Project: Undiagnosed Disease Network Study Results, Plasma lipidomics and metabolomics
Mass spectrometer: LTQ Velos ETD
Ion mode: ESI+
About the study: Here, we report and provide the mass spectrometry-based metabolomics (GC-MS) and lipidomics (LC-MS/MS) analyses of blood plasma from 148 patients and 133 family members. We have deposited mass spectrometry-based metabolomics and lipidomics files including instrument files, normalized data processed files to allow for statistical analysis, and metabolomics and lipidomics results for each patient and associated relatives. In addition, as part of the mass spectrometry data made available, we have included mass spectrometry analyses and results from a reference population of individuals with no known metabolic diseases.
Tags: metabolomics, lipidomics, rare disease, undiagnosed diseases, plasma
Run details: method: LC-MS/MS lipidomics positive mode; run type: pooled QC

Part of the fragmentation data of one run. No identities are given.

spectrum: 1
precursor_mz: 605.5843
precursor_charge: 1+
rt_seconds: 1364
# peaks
151.140|40
264.286|179
265.277|156
299.254|840
300.130|54
346.324|757
545.508|66
546.450|39
547.382|39
549.292|54
569.568|102
570.521|990
573.400|41
575.595|59
586.638|226
587.586|571
588.518|999
605.584|399
//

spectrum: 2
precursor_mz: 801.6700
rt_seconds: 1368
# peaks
183.999|999
184.961|206
186.091|46
770.961|29
782.604|142
783.594|136
//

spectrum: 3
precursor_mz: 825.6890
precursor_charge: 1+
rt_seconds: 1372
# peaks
183.938|999
184.852|31
764.484|28
765.510|147
766.482|192
795.288|86
796.248|127
807.585|164
//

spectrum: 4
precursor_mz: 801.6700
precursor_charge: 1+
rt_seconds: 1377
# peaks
184.003|999
184.989|185
186.067|31
782.608|165
783.667|82
//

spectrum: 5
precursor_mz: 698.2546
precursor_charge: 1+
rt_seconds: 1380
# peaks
147.066|236
149.045|397
167.056|28
207.033|342
209.012|34
221.085|999
225.043|449
239.095|215
281.051|463
295.103|261
299.062|198
341.018|28
355.070|85
369.122|98
//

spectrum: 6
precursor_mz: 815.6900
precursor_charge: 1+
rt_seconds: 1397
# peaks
184.035|999
185.032|244
186.030|78
797.650|271
//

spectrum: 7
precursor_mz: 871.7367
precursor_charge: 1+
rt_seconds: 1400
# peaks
104.107|89
119.160|60
140.047|53
184.074|999
185.077|103
188.047|58
245.216|60
248.032|54
265.035|62
268.131|180
284.293|84
320.297|58
446.172|63
456.308|55
482.848|68
522.665|53
752.566|85
812.567|71
//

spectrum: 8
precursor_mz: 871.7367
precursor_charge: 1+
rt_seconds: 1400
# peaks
268.142|196
573.438|58
604.583|70
688.546|100
689.505|67
781.692|60
787.689|258
794.763|65
795.584|104
811.758|238
812.508|922
813.519|999
825.642|150
835.786|136
839.638|121
852.860|106
853.703|624
854.744|205
//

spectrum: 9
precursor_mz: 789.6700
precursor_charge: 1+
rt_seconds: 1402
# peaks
184.011|999
185.019|193
186.013|43
770.607|150
771.606|99
//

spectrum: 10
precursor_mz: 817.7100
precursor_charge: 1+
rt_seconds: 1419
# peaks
183.942|999
184.920|255
185.957|87
757.574|38
798.658|43
799.564|164
800.448|39
//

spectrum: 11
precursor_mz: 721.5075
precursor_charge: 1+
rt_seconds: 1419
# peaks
109.101|57
146.981|50
156.814|44
158.886|48
170.176|68
181.849|48
184.073|999
185.076|67
193.088|45
236.110|48
247.864|56
404.321|141
653.729|47
//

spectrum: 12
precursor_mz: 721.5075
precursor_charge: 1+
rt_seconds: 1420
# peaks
183.981|166
404.250|116
580.485|79
597.466|152
623.562|68
632.712|65
633.507|109
643.606|83
660.493|187
661.496|397
663.482|366
675.677|104
676.578|73
685.493|180
702.613|410
703.563|999
704.479|399
721.508|987
//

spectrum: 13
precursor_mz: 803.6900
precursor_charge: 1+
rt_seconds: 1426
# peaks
183.989|999
184.972|168
185.953|35
784.575|193
785.615|88
//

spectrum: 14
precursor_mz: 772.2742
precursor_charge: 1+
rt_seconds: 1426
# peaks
147.066|213
149.045|331
167.056|29
184.074|294
207.033|302
209.012|38
221.085|999
225.043|395
239.095|200
281.051|427
295.103|200
299.062|179
341.018|25
355.070|98
369.122|81
//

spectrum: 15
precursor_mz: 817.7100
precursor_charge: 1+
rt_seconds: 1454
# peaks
183.997|999
184.987|270
186.011|92
693.621|29
798.650|42
799.656|258
//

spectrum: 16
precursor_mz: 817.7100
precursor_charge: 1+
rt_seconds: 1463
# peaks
184.042|999
185.059|245
185.984|89
798.716|27
799.683|258
//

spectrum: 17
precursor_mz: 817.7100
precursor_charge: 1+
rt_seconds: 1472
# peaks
184.018|999
184.998|249
186.002|60
799.062|67
799.730|246
//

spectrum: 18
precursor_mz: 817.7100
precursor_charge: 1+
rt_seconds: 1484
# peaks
183.956|999
184.962|128
185.988|46
798.685|29
799.628|200
800.607|22
//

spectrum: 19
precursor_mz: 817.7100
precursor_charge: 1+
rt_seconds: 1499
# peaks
184.000|999
185.011|167
186.003|47
757.446|59
798.623|50
799.654|294
800.664|61
//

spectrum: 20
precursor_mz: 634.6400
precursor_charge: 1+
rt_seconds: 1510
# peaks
252.269|98
253.272|118
254.276|38
264.269|759
265.272|999
266.275|260
282.279|184
283.283|230
284.285|65
368.389|93
369.392|33
616.638|172
634.635|51
//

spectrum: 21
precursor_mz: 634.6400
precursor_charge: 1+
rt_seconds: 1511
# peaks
264.226|428
265.229|523
266.229|236
282.219|61
283.223|61
284.228|35
368.349|43
369.352|42
603.584|61
604.567|128
614.686|22
615.634|388
616.567|999
617.295|29
//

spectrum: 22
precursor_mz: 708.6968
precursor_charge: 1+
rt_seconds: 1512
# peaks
409.230|53
411.366|102
424.272|66
523.419|70
581.361|45
632.679|870
645.527|49
647.862|83
648.673|118
649.539|61
650.556|999
654.896|46
673.576|110
674.625|44
689.860|163
690.622|635
691.539|464
699.393|44
//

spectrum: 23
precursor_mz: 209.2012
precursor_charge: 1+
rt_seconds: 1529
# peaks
100.139|169
110.032|45
111.013|39
112.914|35
135.028|47
139.040|331
147.107|41
148.963|829
151.107|71
152.133|115
153.089|142
163.063|66
166.164|117
167.022|456
177.155|65
181.074|44
182.125|657
191.017|999
//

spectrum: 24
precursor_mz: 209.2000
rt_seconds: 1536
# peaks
99.041|36
100.132|231
107.023|29
110.081|79
113.080|33
124.127|48
136.884|38
139.032|420
148.982|943
150.140|38
152.161|40
153.160|154
163.121|77
166.879|652
167.816|39
177.208|41
182.234|559
191.053|999
//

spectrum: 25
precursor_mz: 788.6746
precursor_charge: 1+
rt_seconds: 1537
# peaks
95.085|59
109.101|46
121.101|39
123.117|27
125.000|32
135.117|37
184.074|999
185.077|76
489.394|77
491.410|101
493.425|63
495.442|29
515.409|35
517.425|40
543.441|27
573.488|51
575.504|36
601.519|102
//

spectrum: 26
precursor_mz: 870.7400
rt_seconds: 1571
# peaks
571.465|63
572.456|166
573.466|211
574.481|169
575.463|164
597.494|46
598.483|157
599.448|178
600.488|40
601.498|46
835.683|83
852.662|173
853.683|999
//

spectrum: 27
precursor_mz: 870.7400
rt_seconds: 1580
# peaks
547.452|41
548.426|103
549.412|88
571.417|72
572.405|96
573.452|152
574.446|192
575.451|213
576.459|144
577.441|127
596.414|83
597.403|116
598.429|93
599.453|111
601.433|33
835.639|88
852.691|172
853.646|999
//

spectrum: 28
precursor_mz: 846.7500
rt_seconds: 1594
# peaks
545.457|29
546.465|61
547.495|184
548.463|366
549.467|348
550.456|37
551.492|39
573.489|65
574.458|194
575.472|203
599.482|49
600.499|203
601.499|269
602.504|34
603.531|43
811.684|92
828.792|100
829.686|999
//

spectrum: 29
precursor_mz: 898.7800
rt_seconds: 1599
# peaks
597.412|32
598.433|67
599.473|221
600.469|445
601.445|366
602.442|60
603.455|49
862.706|24
863.652|53
880.106|28
880.828|475
881.654|999
//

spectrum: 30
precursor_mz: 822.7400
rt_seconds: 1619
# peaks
521.409|320
522.475|859
523.460|877
524.450|300
525.512|256
547.488|206
548.471|653
549.461|999
550.463|843
551.458|959
575.492|113
576.488|455
577.492|671
578.472|146
579.497|189
604.526|115
605.581|197
805.687|441
//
